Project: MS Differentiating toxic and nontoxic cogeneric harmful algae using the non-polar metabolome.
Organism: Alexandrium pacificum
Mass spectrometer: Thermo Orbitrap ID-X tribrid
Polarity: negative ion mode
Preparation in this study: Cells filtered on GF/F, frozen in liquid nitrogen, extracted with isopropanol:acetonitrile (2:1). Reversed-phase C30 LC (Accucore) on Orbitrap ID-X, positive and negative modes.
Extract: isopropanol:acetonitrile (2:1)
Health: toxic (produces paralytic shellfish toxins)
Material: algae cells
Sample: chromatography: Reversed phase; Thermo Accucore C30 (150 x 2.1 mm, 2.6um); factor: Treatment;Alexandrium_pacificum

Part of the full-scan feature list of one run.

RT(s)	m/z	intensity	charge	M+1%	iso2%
57	513.272	1.6e5	-	-	-
57	350.126	1.6e5	-	-	-
57	337.202	1.5e5	-	-	-
57	263.129	1.5e5	-	-	-
57	557.296	1.4e5	-	-	-
57	487.211	1.4e5	-	-	-
57	331.122	1.4e5	-	-	-
57	309.171	1.3e5	-	-	-
57	708.353	1.2e5	-	-	-
57	541.267	1.1e5	-	-	-
58	325.202	5.5e5	-	-	-
58	221.082	4.8e5	-	-	-
58	689.177	4.6e5	1	28	36
58	688.326	4.1e5	-	-	-
58	313.202	4.1e5	-	-	-
58	255.161	3.5e5	-	-	-
58	189.008	3.2e5	-	-	-
58	387.185	2.9e5	-	-	-
58	457.245	2.4e5	-	-	-
58	485.276	2.0e5	-	-	-
58	499.256	1.8e5	-	-	-
58	248.080	1.8e5	-	-	-
58	495.261	1.7e5	-	-	-
58	527.251	1.5e5	-	-	-
58	599.307	1.5e5	-	-	-
58	587.270	1.4e5	-	-	-
58	914.531	1.4e5	-	-	-
58	363.194	1.3e5	-	-	-
58	587.307	1.3e5	-	-	-
58	569.296	1.2e5	-	-	-
58	748.428	2.2e5	-	-	-
58	235.134	1.5e5	-	-	-
59	269.176	3.9e5	1	19	-
59	684.327	3.7e5	-	-	-
59	501.271	2.4e5	-	-	-
59	776.499	2.4e5	1	59	-
59	796.467	2.0e5	-	-	-
59	653.200	2.0e5	-	-	-
59	1089.662	1.9e5	1	46	-
59	401.254	1.8e5	-	-	-
59	473.276	1.6e5	-	-	-
59	387.239	1.5e5	-	-	-
59	375.217	1.3e5	-	-	-
59	340.221	1.2e5	-	-	-
59	213.056	2.6e5	-	-	-
59	431.265	1.2e5	-	-	-
59	574.294	1.1e5	-	-	-
60	589.334	6.5e5	1	31	-
60	1093.763	5.3e5	1	68	23
60	672.269	4.3e5	1	33	-
60	687.180	4.1e5	1	33	-
60	719.406	3.7e5	1	54	66
60	357.228	3.2e5	-	-	-
60	651.203	3.2e5	-	-	-
60	441.250	1.9e5	-	-	-
60	662.240	1.8e5	-	-	-
60	691.442	1.4e5	-	-	-
60	497.276	1.3e5	-	-	-
60	327.218	4.4e5	-	-	-
60	243.161	4.3e5	-	-	-
60	1101.708	3.7e5	-	-	-
60	1127.724	2.9e5	1	59	-
60	159.975	2.8e5	-	-	-
60	807.437	1.5e5	1	57	-
60	570.328	1.5e5	-	-	-
60	415.307	1.5e5	-	-	-
61	355.212	3.5e5	1	30	-
61	399.239	3.3e5	-	-	-
61	748.472	1.3e5	-	-	-
61	685.330	1.3e5	-	-	-
61	571.312	1.3e5	-	-	-
61	191.108	1.2e5	-	-	-
61	632.365	1.2e5	-	-	-
61	555.317	1.1e5	-	-	-
61	1079.747	2.1e5	1	70	-
61	462.964	2.0e5	-	-	-
61	395.244	1.8e5	-	-	-
61	410.222	1.6e5	-	-	-
61	747.469	1.5e5	-	-	-
61	409.260	1.4e5	-	-	-
61	515.287	1.4e5	-	-	-
61	1017.507	1.1e5	-	-	-
61	456.269	1.1e5	-	-	-
61	1137.655	1.1e5	-	-	-
62	285.207	7.0e5	-	-	-
62	339.217	4.5e5	-	-	-
62	622.359	3.0e5	1	40	-
62	457.281	2.9e5	1	27	-
62	1102.712	2.4e5	-	-	-
62	499.292	1.9e5	-	-	-
62	305.176	1.8e5	-	-	-
62	529.303	1.7e5	-	-	-
62	391.179	1.7e5	-	-	-
62	409.223	1.6e5	-	-	-
62	270.208	1.5e5	-	-	-
62	501.308	1.1e5	-	-	-
63	383.244	3.2e5	-	-	-
63	329.233	2.5e5	-	-	-
63	281.176	2.4e5	-	-	-
63	425.255	2.2e5	-	-	-
